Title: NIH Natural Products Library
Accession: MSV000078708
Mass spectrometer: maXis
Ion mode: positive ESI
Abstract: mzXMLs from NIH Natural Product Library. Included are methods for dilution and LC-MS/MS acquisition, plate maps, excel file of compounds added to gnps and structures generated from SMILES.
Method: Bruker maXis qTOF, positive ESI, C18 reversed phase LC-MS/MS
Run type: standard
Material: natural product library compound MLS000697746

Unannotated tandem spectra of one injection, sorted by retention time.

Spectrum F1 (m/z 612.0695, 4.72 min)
      mass  abundance
---------------------
  105.0311        100
  241.1633         75
  199.1130         73
  294.1705         73
  189.1286         71
  283.1693         69
  147.1209         67
  207.1138         67
  195.0758         67
  226.1254         67
  187.1155         66
  156.0928         64
  201.1266         63
  193.0987         62

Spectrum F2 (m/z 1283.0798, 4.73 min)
      mass  abundance
---------------------
  533.2162        100
  653.2585         75
  534.2132         56
  593.2318         29
  654.2616         26
  594.2493         16
  283.1675         14
  329.1668         11
  535.2173         11
  225.1301         10
  265.1578         10
  171.1279         10
  257.1602         10
  201.0842          9

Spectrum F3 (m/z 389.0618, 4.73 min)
      mass  abundance
---------------------
  171.1123        100
  147.0798         82
  119.0857         76
  139.0768         60
  183.0742         60
  171.0787         57
  107.0457         56
  159.0520         55
  149.0973         53
  153.0688         53
  157.1027         53
  173.0888         53
  194.1098         53
  179.0065         52

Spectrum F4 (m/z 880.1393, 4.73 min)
      mass  abundance
---------------------
  250.1794        100
  533.2130         39
  251.1784         23
  534.2091         18
  593.2684         17
  653.2536         13
  487.2152         12
  654.2685         11
  336.1327         11
  453.1826         11
  101.8744         10
  163.0833         10
  195.1038         10
  366.2018         10

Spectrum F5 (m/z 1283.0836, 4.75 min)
      mass  abundance
---------------------
  533.2134        100
  653.2552         76
  534.2159         31
  593.2350         28
  654.2598         23
  535.2153         13
  594.2397         12
  311.1623          9
  253.1216          8
  411.1784          7
  271.1382          7
  293.1469          6
  173.0958          6
  181.0972          6

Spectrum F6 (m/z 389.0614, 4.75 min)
      mass  abundance
---------------------
  169.0960        100
  143.0844         63
  243.0985         62
  122.1115         60
  166.8537         60
  235.1095         60
  173.0939         56
   97.0651         55
  133.0663         54
  149.0271         54
  213.1095         53
  311.1585         53
  122.0367         49
  135.0806         49

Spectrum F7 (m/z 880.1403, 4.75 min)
      mass  abundance
---------------------
  250.1764        100
  533.2147         48
  251.1791         25
  534.2170         21
  653.2501         14
  593.2311         11
  105.0367          8
  594.2458          8
  283.1689          7
  223.1115          6
  535.2272          6
  411.1805          6
  106.0415          6
  133.0984          5

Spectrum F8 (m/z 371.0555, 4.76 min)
      mass  abundance
---------------------
  128.0622        100
  311.1558         78
  107.0881         69
  239.1470         59
  165.0945         58
  305.1431         56
  133.1022         55
  198.1104         53
  149.0944         52
  166.0758         52
  175.0765         52
  251.1453         52
  182.0683         48
  209.1303         48

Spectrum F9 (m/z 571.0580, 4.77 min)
      mass  abundance
---------------------
  105.0338        100
  181.1014         50
  195.1183         49
  329.1749         47
  183.1152         44
  171.1164         43
  265.1576         39
  105.0691         34
  207.1162         34
  143.0854         33
  145.1010         30
  227.1048         29
  157.1006         29
  169.1014         27

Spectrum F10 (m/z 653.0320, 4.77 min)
      mass  abundance
---------------------
  533.2131        100
  105.0339         44
  534.2205         43
  593.2368         25
  199.1121         15
  145.1020         14
  171.1163         14
  181.1010         13
  411.1815         13
  105.0706         12
  311.1624         12
  215.1076         11
  293.1499         11
  594.2371         11

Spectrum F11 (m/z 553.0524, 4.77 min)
      mass  abundance
---------------------
  199.1115        100
  209.1319         74
  171.1163         74
  329.1729         62
  227.1057         59
  255.1746         58
  311.1622         58
  225.1271         54
  145.1022         54
  181.0996         49
  194.1087         49
  195.1188         48
  185.0916         44
  215.1440         44

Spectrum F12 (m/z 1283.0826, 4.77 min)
      mass  abundance
---------------------
  533.2149        100
  653.2549         72
  534.2169         37
  593.2339         23
  654.2576         17
  311.1621         10
  594.2401         10
  271.1315          8
  655.2577          6
  411.1815          6
  283.1656          6
  253.1240          6
  351.1506          6
  511.2410          5

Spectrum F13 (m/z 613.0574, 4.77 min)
      mass  abundance
---------------------
  105.0327        100
  311.1619         71
  195.1170         52
  192.0896         44
  221.1291         43
  131.0856         43
  155.0821         42
  222.1421         42
  251.1430         38
  213.0898         37
  213.1255         36
  199.1103         35
  223.1080         35
  254.1305         34

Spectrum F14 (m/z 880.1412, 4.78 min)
      mass  abundance
---------------------
  250.1774        100
  533.2115         53
  653.2488         25
  251.1810         19
  593.2386         16
  534.2096         14
  293.1522         10
  105.0357          9
  271.1339          9
  197.1286          8
  247.2402          7
  242.9807          7
  595.2471          7
  241.1604          7

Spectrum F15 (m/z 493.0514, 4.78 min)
      mass  abundance
---------------------
  105.0346        100
  268.1852         99
  265.1581         75
  250.1782         67
  157.1008         58
  237.1219         56
  253.1406         56
  129.0721         55
  187.1086         55
  239.1484         55
  123.0414         54
  199.7908         54
  225.1018         53
  123.0789         52

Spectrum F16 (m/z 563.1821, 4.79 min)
      mass  abundance
---------------------
  560.3180        100
  167.0594         96
  279.7083         96
  267.1212         92
  273.1630         90
  353.8644         90
  378.9168         90
  537.0649         90
  322.8743         88
  337.1002         88
  470.9146         86
  348.1705         84
  555.5839         84
  279.0696         80

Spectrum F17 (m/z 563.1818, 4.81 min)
      mass  abundance
---------------------
  493.7734        100
  403.0936         81
  513.8350         77
  359.2349         70
  313.8718         69
  336.2417         64
  553.0389         64
  365.2726         63
  473.3922         61
  541.9509         61
  543.3881         61
  559.7523         61
  372.2514         60
  555.7429         60

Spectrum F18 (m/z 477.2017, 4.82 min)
      mass  abundance
---------------------
  250.1773        100
  251.1843         19
  475.2937         16
  370.8818         12
  250.2471         11
  395.1770         11
  263.0865         10
  153.0626          9
  310.8502          8
  193.0711          8
  267.9348          8
  318.8917          8
  430.2901          8
  299.0856          7

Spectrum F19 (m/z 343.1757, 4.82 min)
      mass  abundance
---------------------
  240.2324        100
  183.1823         19
  285.1432         18
  197.0907         17
  213.1006         17
  241.2343         16
  226.8219         15
  151.1088         14
  252.0986         13
  123.1211         13
  242.2333         13
  105.0689         12
  217.9832         12
  172.0662         11

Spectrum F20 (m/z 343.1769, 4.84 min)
      mass  abundance
---------------------
  240.2325        100
  241.2357         44
  183.1677          9
  212.1864          9
  113.8651          8
  171.0183          8
  279.1525          8
  244.9545          8
  326.1617          8
  151.0232          7
  274.1044          7
  201.0811          6
  242.8160          4
  240.9773          4

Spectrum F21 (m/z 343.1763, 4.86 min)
      mass  abundance
---------------------
  240.2310        100
  183.1819         35
   95.0889         31
  310.8435         30
  141.9550         28
  143.9419         26
  241.2279         26
  140.9253         26
  211.0661         25
  216.8682         24
  137.1331         23
  257.1069         22
  158.9240         21
  170.0906         21

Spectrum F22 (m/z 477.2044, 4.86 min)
      mass  abundance
---------------------
  250.1761        100
  121.1019         43
  207.0346         42
  407.1560         41
  474.2158         39
  267.1017         31
  283.0971         30
  417.1428         30
  403.1299         29
  139.0134         28
  393.0871         28
  185.0047         26
  461.2598         26
  475.2956         22

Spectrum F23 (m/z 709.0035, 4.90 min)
      mass  abundance
---------------------
  566.8572        100
  171.0810         91
  141.0766         85
  175.0318         80
  697.6591         79
  257.0782         71
  161.0158         67
  113.0257         65
   95.0482         62
  296.1365         61
  434.8646         58
  615.9495         58
  289.1806         56
  480.9662         55

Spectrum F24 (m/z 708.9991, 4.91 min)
      mass  abundance
---------------------
  227.1068        100
  194.1096         71
  293.9072         63
  550.9816         60
  650.2191         57
  636.1568         52
  697.6218         51
  125.0318         50
  336.9250         45
  162.0959         43
  312.1254         43
  315.0719         42
  370.6678         42
  449.0569         40

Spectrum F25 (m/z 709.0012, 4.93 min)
      mass  abundance
---------------------
  528.7993        100
  463.8323         96
  470.1806         88
  316.0833         84
  536.8390         81
  337.0966         77
  616.0385         77
  625.8533         77
  444.1650         75
  592.8749         74
  123.0414         72
  213.0918         70
  177.1102         68
  174.9370         67

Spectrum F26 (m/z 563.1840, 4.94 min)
      mass  abundance
---------------------
  561.3634        100
  250.0930         23
  198.0308         22
  173.0730         20
  213.1154         20
  315.0120         20
  389.2531         20
  272.8342         19
  394.3469         19
  466.1584         18
  388.1309         18
  403.9575         18
  434.7401         17
  476.1356         17

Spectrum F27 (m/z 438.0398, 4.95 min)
      mass  abundance
---------------------
  253.0871        100
  227.0705         60
  181.0654         38
  226.0618         36
  167.1295         29
  138.1281         22
  140.1070         20
  281.0828         19
  228.0740         18
  166.1211         18
  194.1146         16
  179.0850         16
  254.0889         16
  124.0750         15

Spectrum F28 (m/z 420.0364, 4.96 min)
      mass  abundance
---------------------
  140.1107        100
  194.9092         42
  225.0810         42
  165.0641         41
  215.1162         39
  240.8911         38
  194.1133         37
  331.2138         36
  269.0766         34
  357.2647         31
  418.2668         29
  272.8540         28

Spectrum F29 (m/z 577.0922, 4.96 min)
      mass  abundance
---------------------
  253.0861        100
  140.1068         93
  392.1823         81
  158.1146         79
  112.1156         75
  167.1296         74
   95.0851         73
  254.0905         53
  214.0753         51
  234.1828         48
  298.1058         48
   96.0950         46
  169.0643         46
  494.1327         45

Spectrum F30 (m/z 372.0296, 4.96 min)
      mass  abundance
---------------------
  284.1360        100
  241.1032         77
  159.0708         75
  174.0906         73
  115.0619         53
  183.0692         50
  200.0779         46
  226.0554         46
  295.1100         46
  312.1222         44
  226.0943         43
  293.0519         43
  130.0667         41
  155.9672         39

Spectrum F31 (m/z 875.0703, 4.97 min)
      mass  abundance
---------------------
  392.1851        100
  253.0863         39
  393.1877         32
  194.1181         24
  140.1078         21
  167.1302         16
  138.1280         14
  281.0832         12
  184.1344         11
  298.1099          9
  227.0695          7
  439.2002          6
  420.1821          6
  438.1905          4

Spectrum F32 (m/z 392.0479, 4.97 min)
      mass  abundance
---------------------
  253.0843        100
  167.1315         87
  226.0576         60
  111.0476         56
  181.1083         53
  227.0752         51
   95.0832         48
  166.1142         45
  225.0929         45
  363.1271         45
  226.0688         44
  149.0225         41
  157.1052         41
  131.0375         39

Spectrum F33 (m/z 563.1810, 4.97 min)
      mass  abundance
---------------------
  494.1429        100
  561.3613         85
  214.0773         52
  270.0929         38
  206.0468         37
  250.0994         37
  269.0341         36
  171.0732         35
  458.1150         33
  196.0647         33
  434.1719         31
  560.3135         31
  232.0852         31
  242.0726         29

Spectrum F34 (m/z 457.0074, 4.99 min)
      mass  abundance
---------------------
  253.0874        100
  196.0639         68
  224.0529         54
  227.0715         49
  184.1305         47
  167.1282         42
  226.0592         42
  235.1246         41
  181.0611         39
  166.0756         38
  388.9113         37
  270.0971         36
  392.1914         36
  207.0762         34

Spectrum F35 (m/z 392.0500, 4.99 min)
      mass  abundance
---------------------
  253.0843        100
  227.0683         47
  138.0926         45
  299.1064         45
  211.0692         39
  225.0504         37
  183.0795         35
  228.0736         32
   95.0889         31
  192.0327         30
  139.0860         29
  179.0855         29
  121.0997         28
  182.0629         28

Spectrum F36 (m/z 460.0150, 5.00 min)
      mass  abundance
---------------------
  214.0742        100
  196.0630         48
  250.0982         45
  223.1156         37
  271.0924         36
  254.0857         31
  179.0410         30
  392.3573         29
  234.1140         27
  235.1226         27
  141.1049         27
  207.0832         27
  235.0850         26
  259.1085         26

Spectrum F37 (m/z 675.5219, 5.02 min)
      mass  abundance
---------------------
  494.1517        100
  392.1789         70
  495.1565         56
  393.1797         55
  414.2668         45
  513.1677         43
  394.2084         39
  251.0948         38
  476.1277         38
  140.1165         38
  196.0644         38
  308.1543         37
  139.1353         35
  226.0612         35

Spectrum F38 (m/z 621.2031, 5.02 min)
      mass  abundance
---------------------
  226.0615        100
  167.1393         98
  472.6787         96
  552.0714         96
  196.0613         94
  422.0365         94
  146.0967         89
  421.9670         85
  605.4393         85
  372.0946         77
  621.2118         77
  172.0456         75
  133.0871         74
  233.0481         74

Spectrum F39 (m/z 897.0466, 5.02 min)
      mass  abundance
---------------------
  460.1745        100
  461.1763         47
  294.9289         26
  214.0812         25
  374.2053         25
  482.1562         24
  252.1938         23
  351.2450         23
  513.1006         23
  133.9892         22
  412.1230         22
  585.0891         21
  737.7356         21
  813.1434         21

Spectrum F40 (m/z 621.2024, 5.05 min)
      mass  abundance
---------------------
  331.8772        100
  587.3204         88
  562.1008         86
  605.6404         77
  478.9086         76
  618.5115         76
  379.8127         74
  528.0404         74
  533.0878         74
  409.4487         71
  493.4078         71
  479.8586         70
  155.0663         68
  271.1506         68

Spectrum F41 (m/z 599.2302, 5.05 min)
      mass  abundance
---------------------
  316.1437        100
  575.1043         55
  316.9334         54
  322.8603         51
  469.2020         47
  594.3448         47
  290.0039         45
  369.0985         45
  117.0883         44
  252.0896         39
  309.2283         38
  406.1811         38
  175.1426         37
  193.1406         36

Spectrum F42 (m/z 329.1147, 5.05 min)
      mass  abundance
---------------------
   94.9784        100
  155.1010         88
  287.1537         81
  233.8972         65
  236.0751         63
  144.0209         10
  244.8615         10

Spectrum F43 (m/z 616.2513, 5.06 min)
      mass  abundance
---------------------
  115.0727        100
  256.9125         88
  300.9029         86
  441.8447         81
  227.0322         77
  266.1432         77
  339.0144         77
  529.2393         70
  520.9254         68
  117.0905         65
  387.1477         65
  476.1425         65
  175.0293         63
  366.8003         63

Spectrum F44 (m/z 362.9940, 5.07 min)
      mass  abundance
---------------------
  307.0563        100
  308.0591         33
  322.0795         27
  113.8546         10
  240.0948          9
  123.1276          8
  170.9535          7
  107.9653          7
  197.8965          7
  185.1645          6
  309.0573          6
  167.0672          6
  126.0399          5
  323.0870          5

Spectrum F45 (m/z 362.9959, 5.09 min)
      mass  abundance
---------------------
  307.0572        100
  308.0602         15
  322.0811         13
  325.0648          5

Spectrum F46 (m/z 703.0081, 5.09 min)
      mass  abundance
---------------------
  322.0819        100
  307.0575         60
  363.1198         23
  323.0847         23
  308.0597         11
  364.1241          6

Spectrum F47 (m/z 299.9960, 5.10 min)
      mass  abundance
---------------------
  253.0507        100
  150.0409         76
  165.0547         62
  160.0526         59
  239.0654         58
  109.0828         51
  147.0467         41
  165.9629         40
  285.0784         39
  269.0761         38
  133.0306         37
  153.0548         36
  152.0745         35
  184.0666         34

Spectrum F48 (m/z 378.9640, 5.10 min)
      mass  abundance
---------------------
  105.0650        100
  171.0264         48
  213.0051         47
  267.1701         45
  357.0730         44
  267.0656         43
  307.0564         43
  326.1299         42
  121.0538         41
  160.0878         39
  323.0318         39
  262.0419         38
  220.0187         37
  325.0417         37

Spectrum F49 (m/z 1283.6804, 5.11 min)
      mass  abundance
---------------------
  322.0799        100
  363.1193         50
  364.1263         33
  340.0878         21
  307.0580         19
  323.0892         18
  321.0838         15
  374.1128         10
  439.8846          8
  520.9341          8
  160.8568          8
  423.8005          8
  320.8677          8
  157.8795          7

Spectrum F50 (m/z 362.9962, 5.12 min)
      mass  abundance
---------------------
  307.0583        100
  322.0808         15
  308.0617         13

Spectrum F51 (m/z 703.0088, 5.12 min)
      mass  abundance
---------------------
  322.0820        100
  307.0580         65
  363.1204         20
  323.0839         18
  308.0604         11
  364.1232          5
  340.0920          3

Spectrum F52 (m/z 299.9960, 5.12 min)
      mass  abundance
---------------------
  239.0727        100
  253.0468         71
  181.0653         61
  135.0437         45
  213.0531         41
  147.0439         39
  254.0588         38
  137.0587         37
  139.0552         31
  165.0587         31
  267.0714         31
  257.0843         29
  109.0413         28
  153.0731         28

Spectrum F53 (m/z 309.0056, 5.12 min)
      mass  abundance
---------------------
  135.0414        100
  115.0556         94
  173.0664         70
  161.0572         69
  165.0708         63
  225.0691         57
  218.0747         56
  116.0654         55
  141.0703         54
  169.0644         53
  217.0707         52
  194.0683         51
  240.0795         51
  103.0554         49

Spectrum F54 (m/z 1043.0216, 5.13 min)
      mass  abundance
---------------------
  363.1197        100
  322.0813         80
  323.0817         17
  307.0556         17
  364.1215         15
  324.0872          4
  308.0567          4
  321.0818          3

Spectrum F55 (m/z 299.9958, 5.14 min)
      mass  abundance
---------------------
  257.0807        100
  239.0708         88
  153.0732         82
  253.0469         77
  135.0446         75
  267.0636         64
  161.0562         63
  258.0765         63
  181.0650         59
  133.0380         56
  240.0780         54
  237.0548         53
  165.0557         51
  285.0714         49

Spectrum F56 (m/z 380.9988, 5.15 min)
      mass  abundance
---------------------
  267.0622        100
  307.0559         56
  187.0242         43
  225.0871         43
  269.0666         41
  207.0317         40
  327.1584         39
  314.0730         38
  330.0844         38
  215.0547         37
  200.9853         36
  220.0103         36
  293.0722         36
  189.0109         36

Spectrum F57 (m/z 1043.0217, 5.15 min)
      mass  abundance
---------------------
  322.0795        100
  363.1199         81
  323.0831         26
  364.1223         24
  307.0572         14
  324.0889          7
  340.0970          6
  381.1244          6
  617.0612          5
  188.8058          4
  147.9524          4
  135.8866          4
  537.0787          4
  777.3091          4

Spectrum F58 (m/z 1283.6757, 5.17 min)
      mass  abundance
---------------------
  322.0803        100
  363.1186         81
  307.0567         22
  323.0847         21
  364.1279         10
  137.9920          8
  340.0916          8
  379.1064          8
  366.1291          8
  763.8118          7
  189.8737          6
  175.8199          6
  318.0357          6
  324.0887          6

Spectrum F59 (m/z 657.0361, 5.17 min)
      mass  abundance
---------------------
  317.1371        100
  307.0581         63
  322.0842         45
  391.1320         39
  267.0657         35
  373.8969         33
  437.1999         31
  181.1054         30
  392.4360         27
  462.8081         27
  655.3091         27
  611.7970         26
  323.8618         25
  351.1662         25

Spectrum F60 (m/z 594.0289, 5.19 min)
      mass  abundance
---------------------
  255.1353        100
  579.2141         90
  250.1938         86
  250.1339         84
  185.1048         83
  187.1168         83
  164.9081         81
  249.1120         75
  107.9694         73
  144.0613         73
  363.1118         73
  381.0429         73
  156.0865         70
  385.0433         70

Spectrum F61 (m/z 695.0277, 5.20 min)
      mass  abundance
---------------------
  635.2470        100
  575.2374         50
  225.1597         46
  537.1065         44
  301.8734         41
  295.6880         40
  453.1866         39
  121.0625         39
  313.1320         38
  241.1568         36
  416.8514         36
  218.9512         35
  515.1943         35
  288.9132         33

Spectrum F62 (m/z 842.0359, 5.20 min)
      mass  abundance
---------------------
  274.1049        100
  591.1981         50
  239.1458         42
  105.0404         39
  592.2306         37
  133.9794         33
  199.1134         31
  211.1442         30
  469.1834         29
  717.0641         29
  158.9691         28
  531.2462         28
  275.1118         27
  590.6962         26

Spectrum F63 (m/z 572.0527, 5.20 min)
      mass  abundance
---------------------
  284.1368        100
  312.1309         75
  175.9916         65
  322.0665         56
  174.0946         55
  175.0977         48
  259.0573         47
  324.0591         47
  143.0931         44
  259.9614         44
  313.1320         42
  431.1454         42
  216.1097         41
  295.8386         39

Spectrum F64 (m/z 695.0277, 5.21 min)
      mass  abundance
---------------------
  635.2382        100
  280.0977         46
  241.2926         45
  419.1624         42
  305.1673         40
  164.9183         37
  175.9545         36
  416.8065         36
  163.0780         36
  488.2652         36
  209.1274         35
  674.8491         35
  157.0851         34
  183.1306         34

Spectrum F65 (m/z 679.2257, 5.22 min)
      mass  abundance
---------------------
  540.6638        100
  392.8738         84
  409.1501         80
  124.0811         75
  373.1507         75
  633.2787         74
  346.9311         72
  291.1298         69
  338.1898         66
  517.8130         64
  627.0883         59
  169.1521         57
  326.9063         57
  365.0940         57

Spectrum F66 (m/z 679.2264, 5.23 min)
      mass  abundance
---------------------
  399.1314        100
  341.2307         87
  163.0398         85
  169.0304         80
  551.1122         78
  562.0247         71
  584.6261         71
  418.7508         69
  666.5091         69
  484.1223         67
  408.7998         64
  408.8319         64
  520.1614         64
  522.1515         62

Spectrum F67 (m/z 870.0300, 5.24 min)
      mass  abundance
---------------------
  302.1034        100
  532.1819         55
  198.9503         42
  469.7832         40
  410.1691         39
  565.1237         39
  197.0823         37
  705.0692         37
  188.0762         35
  149.0607         35
  289.1667         34
  536.7416         34
  549.2309         33
  643.1685         32

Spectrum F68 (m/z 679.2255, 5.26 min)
      mass  abundance
---------------------
  273.7158        100
  272.0095         89
  131.0034         88
  555.8275         88
  578.3201         81
  357.2306         77
  363.1116         77
  444.3283         77
  494.7824         75
  613.0383         75
  314.1964         74
  424.2919         72
  159.0895         70
  310.1209         70

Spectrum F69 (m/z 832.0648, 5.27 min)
      mass  abundance
---------------------
  105.0337        100
  264.1210         80
  218.1149         71
  309.1469         69
  263.1420         52
  327.1618         42
  177.0533         41
  119.0843         41
  167.0870         36
  149.0945         35
  211.1085         34
  147.0772         33
  118.0675         32
  246.1119         32

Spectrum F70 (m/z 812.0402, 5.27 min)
      mass  abundance
---------------------
  286.1020        100
  284.8980         23
  600.8733         20
  327.1619         20
  281.1513         19
  550.1943         19
  147.0797         18
  367.1702         18
   95.0520         17
  288.1113         17
  313.1671         17
  517.1293         17
  549.2179         17
  160.1330         17

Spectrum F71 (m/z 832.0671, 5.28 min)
      mass  abundance
---------------------
  218.1171        100
  105.0338         96
  264.1227         90
  309.1471         48
  327.1595         48
  281.1501         40
  159.0803         39
  211.1109         37
  133.0649         34
  161.0952         32
  263.1438         32
  149.0965         31
  209.1308         31
  237.1261         30

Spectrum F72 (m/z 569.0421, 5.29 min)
      mass  abundance
---------------------
  206.1017        100
  281.1444        100
  131.0853         93
  119.0893         87
  189.0873         69
  160.0901         63
  195.1145         59
  150.0707         56
  183.0808         52
  165.0692         51
  107.0385         50
  309.1425         50
  211.1063         50
  149.0938         48

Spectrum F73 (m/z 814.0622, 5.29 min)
      mass  abundance
---------------------
  218.1129        100
  309.1492         70
  239.1093         64
  265.1273         64
  286.1054         59
  263.1396         56
  237.1323         55
  549.2586         48
  203.0671         45
  246.1063         44
  151.0754         42
  160.0850         41
  208.0780         40
  207.1087         39

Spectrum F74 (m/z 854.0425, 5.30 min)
      mass  abundance
---------------------
  286.1043        100
  531.1965         17
  591.2167         15
  287.1076         12
  532.2009          7
  105.0343          5
  592.2197          4
  471.1760          3
  409.1596          3

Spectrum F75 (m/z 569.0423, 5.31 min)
      mass  abundance
---------------------
  105.0362        100
  147.0813         93
  211.1121         75
  199.1066         68
  225.1224         68
  235.1474         68
  180.0889         62
  196.0887         61
  195.0824         60
  217.1028         56
  131.0808         50
  299.1592         50
  133.1035         48
  233.1024         47

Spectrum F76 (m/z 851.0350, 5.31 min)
      mass  abundance
---------------------
  286.1045        100
  531.1963         26
  591.2163         15
  532.2038          9
  287.1078          8
  105.0348          6
  469.1815          5
  592.2239          4
  547.2234          4
  409.1566          4
  268.0929          4
  239.1422          4
  565.1805          3
  122.0580          3

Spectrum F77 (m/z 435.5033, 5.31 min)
      mass  abundance
---------------------
  159.0114        100
  138.0233         66
  256.0653         63
  177.0196         48
  105.0323         45
  174.0442         45
  338.0870         45
  157.0984         43
  195.0330         42
  156.0350         40
  178.0701         39
  225.1343         39
  292.0883         36
  320.0868         36

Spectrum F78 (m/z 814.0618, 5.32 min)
      mass  abundance
---------------------
  218.1149        100
  281.1547         64
  209.0984         51
  208.0895         50
  195.1262         49
  137.0583         47
  201.1008         47
  225.1617         45
  263.1122         44
  219.1258         43
  224.1201         43
  124.0943         42
  274.0976         42
  190.2111         41

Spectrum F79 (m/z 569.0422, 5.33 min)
      mass  abundance
---------------------
  105.0343        100
  143.0882         76
  237.1247         66
  171.0834         66
  281.1479         64
  201.0953         57
  157.1015         56
  197.1343         55
  105.0700         53
  135.0573         50
  215.0984         50
  247.1524         50
  156.0913         49
  211.1238         48

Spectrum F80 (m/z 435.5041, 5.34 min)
      mass  abundance
---------------------
  138.0234        100
  156.0301         92
  256.0640         74
  177.0192         60
  159.0076         57
  274.0750         57
  105.0329         55
  192.0961         51
  207.1211         51
  159.0784         43
  199.1048         41
  302.0582         41
  174.0485         39
  187.8334         39

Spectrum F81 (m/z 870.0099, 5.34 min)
      mass  abundance
---------------------
  453.1658        100
  454.1704         57
  455.1624         18
  437.1942         15
  453.1172          8
  138.0177          6
  286.1064          6
  219.1131          6
  362.7399          6
  607.2047          5
  622.1638          5
  302.0722          5
  437.1624          5
  237.9959          5

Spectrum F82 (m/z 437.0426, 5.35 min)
      mass  abundance
---------------------
  159.0122        100
  105.0342         77
  177.0181         77
  138.0219         73
  227.0647         59
  274.0780         57
  235.1520         57
  256.0555         55
  338.0836         54
  156.0298         53
  131.0170         49
  241.1782         46
  151.0794         44
  299.1716         44

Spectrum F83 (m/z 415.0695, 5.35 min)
      mass  abundance
---------------------
  119.0859        100
  105.0337         20
  120.0895         15
  135.0792         11
  107.0853         11
  105.0703          9
  133.0660          9
  104.0610          9
  103.0584          8
  129.0584          8
  117.0730          7
  181.1080          6
  255.1032          6
  121.1066          5

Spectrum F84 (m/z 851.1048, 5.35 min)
      mass  abundance
---------------------
  437.1926        100
  286.1041         38
  438.1945         23
  531.1952         12
  591.2239          7
  287.1059          4
  439.1982          4

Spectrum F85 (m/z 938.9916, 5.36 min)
      mass  abundance
---------------------
  437.1916        100
  286.1008         67
  531.2055         65
  854.3579         61
  539.2529         53
  159.0819         47
  272.7846         47
  469.2010         46
  189.1066         43
  311.1169         43
  217.0732         42
  363.0166         42
  425.0217         42
  509.2134         42

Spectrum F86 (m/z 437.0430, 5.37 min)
      mass  abundance
---------------------
  303.1230        100
  107.0840         88
  155.0265         55
  195.1315         55
  203.0306         55
  269.1646         53
  278.1062         52
  149.0560         49
  174.0388         48
  220.1249         47
  159.1172         43
  205.1032         42
  213.8685         41
  331.1702         41

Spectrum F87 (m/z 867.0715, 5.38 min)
      mass  abundance
---------------------
  453.1656        100
  454.1642         31
  455.1617         14
  437.2030          8
  102.0653          5
  254.1507          5
  302.0741          5
  400.3454          5
  443.6534          5
  615.1940          5
  132.9885          4
  384.4495          4
  254.0587          4
  361.6607          4

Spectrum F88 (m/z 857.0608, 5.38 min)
      mass  abundance
---------------------
  149.0560        100
  286.1055         85
  105.0335         66
  122.0609         51
  281.1539         49
  288.1211         42
  149.0948         39
  195.1259         39
  242.1127         36
  282.1401         33
  311.1313         33
  166.0105         32
  225.0839         31
  531.1846         29

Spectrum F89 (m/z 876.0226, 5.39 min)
      mass  abundance
---------------------
  308.0809        100
  591.2122         64
  142.9336         54
  531.2050         52
  592.2451         49
  105.0690         48
  207.1234         47
  605.1109         45
  261.0955         44
  310.0930         43
  692.7053         42
  458.1787         40
  281.1476         37
  565.1337         37

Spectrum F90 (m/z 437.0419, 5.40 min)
      mass  abundance
---------------------
  156.0343        100
  274.0421         87
  182.1087         81
  116.0590         59
  275.1668         57
  159.0219         56
  267.0758         56
  193.1101         52
  153.0283         51
  212.1229         51
  331.1848         47
  224.8959         46
  345.2467         46
  101.1105         43

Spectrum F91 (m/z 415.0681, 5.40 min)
      mass  abundance
---------------------
  119.0846        100
  134.1039         22
  260.8448         21
  241.0487         20
  149.0193         19
  117.0732         18
  135.0841         18
  208.9435         18
  154.9250         16
  302.8980         15
  150.0564         15
  115.8575          3
